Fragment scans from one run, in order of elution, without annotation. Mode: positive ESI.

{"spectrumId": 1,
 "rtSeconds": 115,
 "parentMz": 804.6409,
 "mzs": [184.0797, 786.6280, 429.1104, 543.4415, 649.5262, 684.2114, 745.4897, 768.4724],
 "intensities": [100, 6, 4, 4, 4, 4, 4, 4]}

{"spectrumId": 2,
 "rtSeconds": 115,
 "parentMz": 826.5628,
 "mzs": [804.5850, 184.0778, 808.6162, 328.9749, 389.8924, 741.5388, 762.6125, 809.5356, 41.0434, 78.8763, 86.0938, 87.0274, 92.9986, 185.0783, 231.8763, 254.9247, 262.8000, 292.0066],
 "intensities": [100, 47, 47, 19, 19, 19, 19, 19, 9, 9, 9, 9, 9, 9, 9, 9, 9, 9]}

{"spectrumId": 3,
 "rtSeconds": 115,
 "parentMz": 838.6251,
 "mzs": [184.0797, 753.5580, 808.6003, 262.0578, 820.5894, 826.6432, 185.0898, 470.9513, 500.3235, 697.5798, 758.6087, 186.0796, 229.9138, 251.8799, 272.8665, 302.0800, 303.9809, 375.0568],
 "intensities": [100, 37, 37, 28, 28, 28, 18, 18, 18, 18, 18, 9, 9, 9, 9, 9, 9, 9]}

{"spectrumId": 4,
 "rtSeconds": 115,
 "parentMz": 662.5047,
 "mzs": [521.4722, 184.0779, 662.5027],
 "intensities": [100, 21, 5]}

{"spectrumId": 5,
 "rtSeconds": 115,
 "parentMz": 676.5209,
 "mzs": [184.0798, 676.5172],
 "intensities": [100, 37]}

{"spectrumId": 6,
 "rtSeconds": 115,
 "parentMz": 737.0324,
 "mzs": [184.0798, 678.5365],
 "intensities": [100, 100]}

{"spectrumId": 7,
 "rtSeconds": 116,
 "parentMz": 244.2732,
 "mzs": [130.0678, 57.0704, 43.0573, 62.0653, 71.0917, 72.0822, 74.0269, 79.0550, 100.0756, 109.0158, 135.0856, 139.1187, 163.0472, 183.7901, 192.2123, 225.8786, 43.9686, 46.9492],
 "intensities": [100, 15, 8, 8, 8, 8, 8, 8, 8, 8, 8, 8, 8, 8, 8, 8, 7, 7]}

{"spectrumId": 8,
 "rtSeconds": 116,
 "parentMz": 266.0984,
 "mzs": [136.0658, 78.9887, 101.0622, 266.0979, 59.0525, 100.0784, 120.0815, 196.9761, 223.9796],
 "intensities": [100, 8, 8, 8, 5, 5, 5, 5, 5]}

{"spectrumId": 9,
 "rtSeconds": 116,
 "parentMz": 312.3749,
 "mzs": [312.3765, 43.0555, 55.0574, 57.0704, 60.0785, 73.0675, 136.0625, 232.1033, 282.3284, 66.0648, 69.0740, 71.0893, 72.9270, 82.0772, 83.0900, 89.0648, 91.1083, 99.0519],
 "intensities": [100, 6, 6, 6, 6, 6, 6, 6, 6, 3, 3, 3, 3, 3, 3, 3, 3, 3]}

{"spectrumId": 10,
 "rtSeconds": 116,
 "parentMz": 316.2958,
 "mzs": [312.3690, 60.0448, 256.1064, 271.1260, 280.2683, 67.0612, 108.0831, 157.0769, 166.0235, 260.2592, 262.2513, 278.2510, 42.0361, 71.0905, 74.8903, 79.0587, 80.0527, 81.0391],
 "intensities": [100, 76, 43, 43, 43, 28, 28, 28, 28, 28, 28, 28, 14, 14, 14, 14, 14, 14]}

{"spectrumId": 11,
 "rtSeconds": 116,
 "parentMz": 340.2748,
 "mzs": [322.2649, 340.2759, 209.1753, 96.0855, 114.0964, 227.1859, 210.1541, 226.2040, 43.9714, 60.0480, 73.0663, 83.0964, 87.0432, 95.0715, 107.0860, 113.1123, 136.0658, 164.0033],
 "intensities": [100, 73, 50, 30, 30, 30, 20, 20, 10, 10, 10, 10, 10, 10, 10, 10, 10, 10]}

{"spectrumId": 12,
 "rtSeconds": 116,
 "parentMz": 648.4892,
 "mzs": [184.0798, 648.4918, 86.0991, 113.1123, 125.0052, 155.0736, 507.4786, 48.0251, 87.0484, 89.0635, 112.9629, 114.9462, 209.1672, 244.1274, 248.8336, 259.9532, 322.2724, 340.2811],
 "intensities": [100, 37, 11, 11, 11, 11, 11, 5, 5, 5, 5, 5, 5, 5, 5, 5, 5, 5]}

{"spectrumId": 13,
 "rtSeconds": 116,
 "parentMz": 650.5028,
 "mzs": [184.0779, 650.5119],
 "intensities": [100, 20]}

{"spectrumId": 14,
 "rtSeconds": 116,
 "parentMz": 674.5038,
 "mzs": [184.0779, 674.5010, 650.4976, 533.4855, 86.0978],
 "intensities": [100, 36, 15, 9, 5]}

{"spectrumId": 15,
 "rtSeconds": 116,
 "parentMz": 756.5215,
 "mzs": [184.0779, 700.5229, 262.0647, 641.4393],
 "intensities": [100, 23, 6, 4]}

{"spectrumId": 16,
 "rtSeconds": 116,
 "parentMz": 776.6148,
 "mzs": [776.6053, 756.5820, 184.0798, 758.5935, 86.0978, 697.5059, 185.0879, 186.0873, 262.0556, 396.6762, 450.3095, 522.3776, 573.5023, 635.5798, 717.4932, 774.2064],
 "intensities": [100, 76, 67, 6, 5, 4, 2, 2, 2, 2, 2, 2, 2, 2, 2, 2]}

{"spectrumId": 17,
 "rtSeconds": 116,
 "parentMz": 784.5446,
 "mzs": [184.0798, 776.6093, 643.5553],
 "intensities": [100, 8, 4]}

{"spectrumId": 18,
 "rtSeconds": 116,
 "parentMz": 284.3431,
 "mzs": [60.0818, 136.0657, 221.0654, 79.0562, 58.0641, 69.0728, 71.0881, 73.0290, 95.0906, 105.0322, 107.0598, 137.1366, 149.0241, 152.0641, 155.0508, 161.1166, 176.9670, 181.0623],
 "intensities": [100, 60, 60, 40, 20, 20, 20, 20, 20, 20, 20, 20, 20, 20, 20, 20, 20, 20]}

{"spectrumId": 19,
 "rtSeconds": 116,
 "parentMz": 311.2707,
 "mzs": [284.3414, 67.0554, 83.0887, 97.1020, 55.0574, 57.0735, 69.0763, 81.0757, 93.0759, 95.0892, 111.0501, 121.1093, 71.0490, 79.0524, 80.9606, 100.1149, 122.0607, 174.0903],
 "intensities": [100, 41, 41, 41, 27, 27, 27, 27, 27, 27, 27, 27, 14, 14, 14, 14, 14, 14]}

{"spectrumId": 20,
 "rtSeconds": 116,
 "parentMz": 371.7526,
 "mzs": [101.0621, 293.1917, 61.9501, 129.0663, 62.8939, 86.0977, 111.0427, 125.0019, 140.0451, 150.0518, 152.0745, 163.0202, 167.8209, 170.8971, 189.0416, 211.2208, 244.9382, 267.1855],
 "intensities": [100, 100, 67, 67, 33, 33, 33, 33, 33, 33, 33, 33, 33, 33, 33, 33, 33, 33]}

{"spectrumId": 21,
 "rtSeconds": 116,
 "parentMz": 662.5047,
 "mzs": [521.4750, 184.0835, 662.4987],
 "intensities": [100, 18, 8]}

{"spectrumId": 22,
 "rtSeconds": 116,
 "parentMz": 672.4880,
 "mzs": [521.4783, 184.0796, 613.4055, 662.4770, 119.9044, 129.9251, 146.9947, 203.1399, 262.0600, 278.0469, 320.8483, 347.9427, 364.9869, 399.2468, 427.4205, 436.7099, 467.4261, 489.3939],
 "intensities": [100, 63, 11, 11, 5, 5, 5, 5, 5, 5, 5, 5, 5, 5, 5, 5, 5, 5]}

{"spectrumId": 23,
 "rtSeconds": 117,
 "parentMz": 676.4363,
 "mzs": [184.0796],
 "intensities": [100]}

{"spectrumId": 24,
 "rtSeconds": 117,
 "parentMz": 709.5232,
 "mzs": [184.0815, 676.5168, 185.0801, 186.0833],
 "intensities": [100, 68, 8, 7]}

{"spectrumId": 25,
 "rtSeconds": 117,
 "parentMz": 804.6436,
 "mzs": [184.0796, 709.5904, 745.5048, 786.6317, 166.0686, 186.0872, 622.4395, 641.4744, 760.5025, 802.1270],
 "intensities": [100, 10, 7, 7, 5, 5, 5, 5, 5, 5]}

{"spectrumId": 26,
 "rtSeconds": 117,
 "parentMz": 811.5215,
 "mzs": [184.0815, 804.5728, 726.5331, 262.0600, 804.6765, 125.0004, 185.0782, 670.5862, 786.6081, 793.5724, 802.1230, 131.1535, 186.0948, 221.0947, 263.0642, 288.7137, 320.3929, 359.2904],
 "intensities": [100, 41, 28, 23, 15, 11, 11, 7, 7, 7, 7, 4, 4, 4, 4, 4, 4, 4]}

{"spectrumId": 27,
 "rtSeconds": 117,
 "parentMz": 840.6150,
 "mzs": [811.6360, 184.0758, 726.5331, 502.3215, 670.5680, 696.4999, 699.5557, 190.0865, 239.0443, 262.0532, 317.1060, 361.2884, 396.8719, 681.5816, 730.2578, 742.5186, 755.5768, 780.5694],
 "intensities": [100, 87, 80, 32, 32, 32, 32, 16, 16, 16, 16, 16, 16, 16, 16, 16, 16, 16]}

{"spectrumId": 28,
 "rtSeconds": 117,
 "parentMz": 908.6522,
 "mzs": [184.0835, 854.6353, 170.0567, 215.8456, 414.7692, 462.3234, 469.7899, 637.4373, 687.4241, 750.5632, 795.5056, 815.2154, 891.5542, 649.2217, 649.3685, 650.8340, 651.5765, 653.6839],
 "intensities": [100, 100, 25, 25, 25, 25, 25, 25, 25, 25, 25, 25, 25, 21, 21, 21, 21, 21]}

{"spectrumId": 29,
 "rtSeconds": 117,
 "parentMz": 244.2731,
 "mzs": [130.0693, 57.0714, 71.0857, 62.0641, 43.0564, 81.0719, 85.1043, 95.0879, 97.1020, 109.1052, 114.0918, 53.0294, 55.0584, 58.0673, 66.9484, 67.0623, 69.0728, 74.0171],
 "intensities": [100, 57, 57, 34, 23, 23, 23, 23, 23, 23, 23, 11, 11, 11, 11, 11, 11, 11]}

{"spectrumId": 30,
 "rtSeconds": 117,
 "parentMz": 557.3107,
 "mzs": [385.3077, 173.0238, 93.0759, 98.9875, 105.0380, 119.0886, 155.0175, 187.1181, 201.1697, 293.2374, 311.2545, 539.3049, 51.0284, 130.0629, 131.0972, 145.1060, 147.1242, 159.1266],
 "intensities": [100, 75, 50, 50, 50, 50, 50, 50, 50, 50, 50, 50, 25, 25, 25, 25, 25, 25]}

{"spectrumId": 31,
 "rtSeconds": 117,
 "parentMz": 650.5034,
 "mzs": [184.0777, 650.4971],
 "intensities": [100, 25]}

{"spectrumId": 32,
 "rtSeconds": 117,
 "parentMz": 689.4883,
 "mzs": [548.5016, 184.0796, 650.5150, 547.4884, 44.0497],
 "intensities": [100, 15, 11, 8, 4]}

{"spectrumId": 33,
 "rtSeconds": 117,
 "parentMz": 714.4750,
 "mzs": [573.5120, 548.4951, 655.4601, 184.0777, 571.4978, 146.9895, 531.4551, 547.5147, 551.5372, 689.5482],
 "intensities": [100, 63, 22, 10, 7, 5, 5, 5, 5, 5]}

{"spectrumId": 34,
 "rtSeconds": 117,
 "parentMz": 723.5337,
 "mzs": [573.5188, 714.5369, 184.0815, 450.3152, 655.4673, 45.0317, 55.0313, 86.1081, 117.0576, 155.0490, 185.0820, 345.1982, 365.1721, 383.2965, 439.4367, 451.3178, 451.8225, 476.3342],
 "intensities": [100, 76, 50, 20, 20, 10, 10, 10, 10, 10, 10, 10, 10, 10, 10, 10, 10, 10]}

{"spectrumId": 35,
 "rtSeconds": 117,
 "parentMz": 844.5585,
 "mzs": [184.0777, 476.3404, 703.5759, 723.5322, 724.0464, 726.5293, 97.9166, 134.8373, 141.0748, 181.1398, 185.8035, 220.0156, 227.1857, 242.7458, 333.9384, 341.2719, 373.0399, 385.7243],
 "intensities": [100, 67, 67, 67, 67, 67, 33, 33, 33, 33, 33, 33, 33, 33, 33, 33, 33, 33]}

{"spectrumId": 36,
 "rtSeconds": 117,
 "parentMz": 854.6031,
 "mzs": [184.0815, 134.8879, 795.5215, 808.5481, 836.5966, 844.5828, 81.9779, 122.9926, 222.1051, 418.0816, 420.9745, 434.9877, 518.5939, 534.9371, 544.3722, 592.1072, 599.4756, 600.5359],
 "intensities": [100, 16, 16, 16, 16, 16, 8, 8, 8, 8, 8, 8, 8, 8, 8, 8, 8, 8]}

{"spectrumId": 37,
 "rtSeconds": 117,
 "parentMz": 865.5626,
 "mzs": [184.0796, 780.5851, 854.6599, 810.6274, 828.5877, 110.9361, 117.0606, 128.0735, 141.9475, 185.0687, 186.0853, 217.7929, 300.7185, 386.2766, 500.7887, 532.6448, 544.3525, 756.5661],
 "intensities": [100, 80, 80, 40, 40, 20, 20, 20, 20, 20, 20, 20, 20, 20, 20, 20, 20, 20]}

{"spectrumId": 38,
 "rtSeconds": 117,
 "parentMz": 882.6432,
 "mzs": [882.6301, 865.6774, 184.0873, 43.0674, 215.0452, 218.0833, 259.1130, 319.8045, 350.2508, 354.4347, 363.1795, 393.8400, 400.1572, 438.1502, 442.0567, 477.0369, 509.5033, 564.2539],
 "intensities": [100, 34, 22, 11, 11, 11, 11, 11, 11, 11, 11, 11, 11, 11, 11, 11, 11, 11]}

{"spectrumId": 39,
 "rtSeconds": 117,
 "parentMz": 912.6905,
 "mzs": [912.6888, 184.0796, 882.6552, 483.0844, 852.5208, 153.1979, 207.8622, 214.0160, 261.0213, 299.2628, 304.8439, 310.9695, 356.7482, 365.8761, 408.6866, 410.6978, 446.0814, 450.0230],
 "intensities": [100, 24, 20, 8, 8, 4, 4, 4, 4, 4, 4, 4, 4, 4, 4, 4, 4, 4]}

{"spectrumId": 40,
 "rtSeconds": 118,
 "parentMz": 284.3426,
 "mzs": [284.3438, 136.0690, 60.0840, 83.0849, 223.0697, 224.2046, 226.7919, 47.0522, 57.0714, 59.9033, 71.0893, 73.0326, 81.0593, 89.0674, 143.8998, 149.0568, 152.0416, 193.0782],
 "intensities": [100, 13, 8, 5, 5, 5, 5, 3, 3, 3, 3, 3, 3, 3, 3, 3, 3, 3]}

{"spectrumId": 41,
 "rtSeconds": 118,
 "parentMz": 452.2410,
 "mzs": [120.0861, 284.3414, 86.0990, 279.1753, 71.0869, 72.0630, 75.9741, 83.9093, 90.0689, 103.0612, 133.1001, 136.0657, 139.1468, 143.0867, 146.0743, 179.1461, 184.0740, 195.2225],
 "intensities": [100, 70, 44, 33, 22, 11, 11, 11, 11, 11, 11, 11, 11, 11, 11, 11, 11, 11]}

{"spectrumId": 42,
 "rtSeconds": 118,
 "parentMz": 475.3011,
 "mzs": [155.0158, 339.3043, 120.0845, 230.2271, 44.0198, 50.0543, 57.0342, 59.9577, 69.0693, 72.0201, 83.0913, 98.9848, 103.9376, 136.0411, 170.8917, 184.0740, 187.8089, 193.0294],
 "intensities": [100, 100, 67, 67, 33, 33, 33, 33, 33, 33, 33, 33, 33, 33, 33, 33, 33, 33]}

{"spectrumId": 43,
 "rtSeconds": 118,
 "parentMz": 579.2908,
 "mzs": [579.2886, 195.0105, 308.9802, 120.0537, 149.1254, 184.0721, 218.9476, 242.0872, 255.0503, 298.0364, 299.3529, 314.8327, 325.9815, 331.1681, 339.3043, 385.2995, 407.2674, 425.0791],
 "intensities": [100, 40, 40, 20, 20, 20, 20, 20, 20, 20, 20, 20, 20, 20, 20, 20, 20, 20]}

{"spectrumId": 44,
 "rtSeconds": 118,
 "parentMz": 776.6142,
 "mzs": [776.6128, 184.0797, 758.6009, 717.5004, 185.0840, 579.2953],
 "intensities": [100, 61, 13, 5, 3, 3]}

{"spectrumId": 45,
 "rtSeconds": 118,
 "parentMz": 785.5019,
 "mzs": [184.0816, 776.6128, 185.0821, 700.5152, 644.5536, 86.0990, 626.5487, 726.5332],
 "intensities": [100, 25, 21, 15, 7, 4, 4, 4]}

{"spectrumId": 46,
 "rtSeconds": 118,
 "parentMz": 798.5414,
 "mzs": [184.0797, 785.6232, 780.5735, 700.5152, 739.5309, 185.0802, 433.7166, 639.5219, 644.5536, 49.0787, 136.0706, 141.0365, 157.1878, 161.8810, 162.9575, 311.3365, 342.9304, 349.2338],
 "intensities": [100, 88, 44, 20, 12, 8, 8, 8, 8, 4, 4, 4, 4, 4, 4, 4, 4, 4]}

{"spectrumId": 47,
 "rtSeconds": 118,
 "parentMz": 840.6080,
 "mzs": [184.0816, 755.5808, 816.6688, 822.5792, 502.3216, 699.5782, 176.9969, 188.0806, 202.2556, 240.9101, 252.9986, 262.0555, 264.0294, 298.9591, 367.2781, 383.7232, 389.3015, 415.3218],
 "intensities": [100, 75, 75, 75, 50, 50, 25, 25, 25, 25, 25, 25, 25, 25, 25, 25, 25, 25]}

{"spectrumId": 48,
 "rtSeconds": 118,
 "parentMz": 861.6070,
 "mzs": [184.0816, 858.6377, 152.1872, 163.9907, 224.9860, 349.1130, 396.3906, 400.1404, 412.9052, 534.6772, 563.5265, 700.5226, 741.5311, 800.5478, 802.5412, 843.6520, 858.9631, 595.1309],
 "intensities": [100, 42, 8, 8, 8, 8, 8, 8, 8, 8, 8, 8, 8, 8, 8, 8, 8, 7]}

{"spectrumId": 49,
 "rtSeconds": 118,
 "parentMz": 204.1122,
 "mzs": [131.0714, 133.0531, 132.0467, 58.9974, 81.0719, 130.0678, 76.0256, 79.0562, 95.0893, 100.1178, 159.0717, 44.0525, 55.0574, 57.0289, 86.9972, 103.9605, 116.0275, 138.0449],
 "intensities": [100, 68, 55, 41, 41, 41, 27, 27, 27, 27, 27, 14, 14, 14, 14, 14, 14, 14]}

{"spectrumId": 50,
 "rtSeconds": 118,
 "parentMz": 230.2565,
 "mzs": [43.0554, 44.0487, 58.0673, 109.9171, 130.0678, 133.0482, 138.1325, 57.0725, 62.0641, 62.9631, 67.9074, 68.0464, 73.0314, 83.0375, 84.8672, 85.0486, 94.9728, 107.0918],
 "intensities": [100, 67, 67, 67, 67, 67, 67, 33, 33, 33, 33, 33, 33, 33, 33, 33, 33, 33]}

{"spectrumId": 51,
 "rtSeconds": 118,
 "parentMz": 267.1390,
 "mzs": [123.0815, 122.0779, 137.0692, 124.0907, 151.1004, 81.0453, 98.9876, 209.1528, 136.0706, 139.1054, 150.0588, 178.1055, 192.1226, 231.9169, 237.1425, 239.1703, 74.9231, 77.0350],
 "intensities": [100, 70, 40, 32, 32, 24, 24, 24, 16, 16, 16, 16, 16, 16, 16, 16, 8, 8]}

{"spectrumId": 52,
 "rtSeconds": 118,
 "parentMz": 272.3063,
 "mzs": [70.0668, 75.0290, 93.0732, 272.3097, 44.0506, 57.0714, 71.0857, 81.0706, 86.0651, 107.0918, 109.1053, 43.0564, 62.0608, 63.0266, 67.0577, 69.0693, 69.9516, 91.0385],
 "intensities": [100, 75, 75, 75, 50, 50, 50, 50, 50, 50, 50, 25, 25, 25, 25, 25, 25, 25]}

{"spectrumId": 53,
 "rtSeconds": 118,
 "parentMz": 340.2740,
 "mzs": [322.2622, 227.1879, 209.1732, 114.0919, 340.2706, 78.9887, 96.0854, 113.1107, 136.0673, 226.1997, 69.0529, 83.0772, 84.0716, 97.0494, 110.0630, 152.1716, 171.9534, 216.2360],
 "intensities": [100, 100, 75, 59, 47, 24, 24, 24, 24, 24, 12, 12, 12, 12, 12, 12, 12, 12]}

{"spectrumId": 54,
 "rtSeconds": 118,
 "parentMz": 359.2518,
 "mzs": [238.2215, 296.2195, 97.0120, 253.1752, 279.1917, 314.2321, 342.2202, 157.0874, 209.1711, 268.2180, 269.1210, 271.0889, 325.8648, 93.0664, 95.0838, 119.0917, 121.1047, 122.0344],
 "intensities": [100, 27, 21, 21, 21, 21, 21, 14, 14, 14, 14, 14, 14, 7, 7, 7, 7, 7]}

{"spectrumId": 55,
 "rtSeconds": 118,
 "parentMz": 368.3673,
 "mzs": [309.2915, 95.0893, 245.1626, 296.2171, 51.9187, 67.0577, 83.0874, 87.0352, 92.9905, 93.1193, 101.0226, 103.0569, 119.9583, 121.0845, 131.0843, 147.1157, 152.0780, 165.1228],
 "intensities": [100, 25, 25, 25, 13, 13, 13, 13, 13, 13, 13, 13, 13, 13, 13, 13, 13, 13]}

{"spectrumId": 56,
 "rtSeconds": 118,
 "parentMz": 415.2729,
 "mzs": [169.1051, 134.0844, 70.0680, 141.1066, 86.1003, 247.1714, 282.1914, 300.1996, 229.1685, 119.0886, 397.2668, 157.1420, 185.1375],
 "intensities": [100, 43, 35, 34, 16, 12, 12, 12, 11, 6, 6, 4, 4]}

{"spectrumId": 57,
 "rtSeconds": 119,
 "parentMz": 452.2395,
 "mzs": [120.0830, 169.1051, 86.0977, 136.0690, 70.0668, 89.0621, 141.1066, 166.0886, 279.1917, 41.9632, 72.0463, 96.8723, 101.9187, 104.0580, 111.0560, 134.0861, 146.0675, 157.1385],
 "intensities": [100, 53, 21, 21, 14, 14, 14, 14, 14, 7, 7, 7, 7, 7, 7, 7, 7, 7]}

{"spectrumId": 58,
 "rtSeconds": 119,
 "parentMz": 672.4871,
 "mzs": [672.4801, 184.0835, 613.4230, 86.1003, 177.1147, 44.9723, 99.1330, 120.0861, 126.0096, 127.1449, 138.9811, 146.9913, 150.9121, 164.7961, 167.9174, 266.1367, 299.1705, 311.2497],
 "intensities": [100, 75, 33, 22, 22, 11, 11, 11, 11, 11, 11, 11, 11, 11, 11, 11, 11, 11]}

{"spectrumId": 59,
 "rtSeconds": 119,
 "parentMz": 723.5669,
 "mzs": [723.5702, 184.0778, 185.0821, 672.5020, 450.3153, 503.5350, 600.8771, 69.0389, 90.9205, 122.1105, 175.1340, 204.9769, 218.8249, 298.0704, 303.2878, 307.0612, 308.0298, 310.2636],
 "intensities": [100, 89, 28, 28, 19, 19, 19, 9, 9, 9, 9, 9, 9, 9, 9, 9, 9, 9]}

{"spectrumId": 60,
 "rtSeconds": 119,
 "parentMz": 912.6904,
 "mzs": [912.6848, 184.0835, 723.5664, 62.9218, 132.0967, 143.8847, 170.8806, 192.0739, 239.1138, 261.2485, 287.8286, 339.3794, 345.3733, 381.2605, 463.3091, 525.3076, 554.9918, 634.1737],
 "intensities": [100, 26, 26, 6, 6, 6, 6, 6, 6, 6, 6, 6, 6, 6, 6, 6, 6, 6]}

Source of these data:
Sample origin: Homo sapiens
Instrument: ABI Sciex 6600 TripleTOF
Material: breast cancer cells
Genotype: YEATS6 knockdown
Strain: MCF-7
Sample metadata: chromatography: Reversed phase; ACQUITY UPLC BEH Amide (100 x 2.1mm,1.7um); sample source: MCF-7 cell
Study: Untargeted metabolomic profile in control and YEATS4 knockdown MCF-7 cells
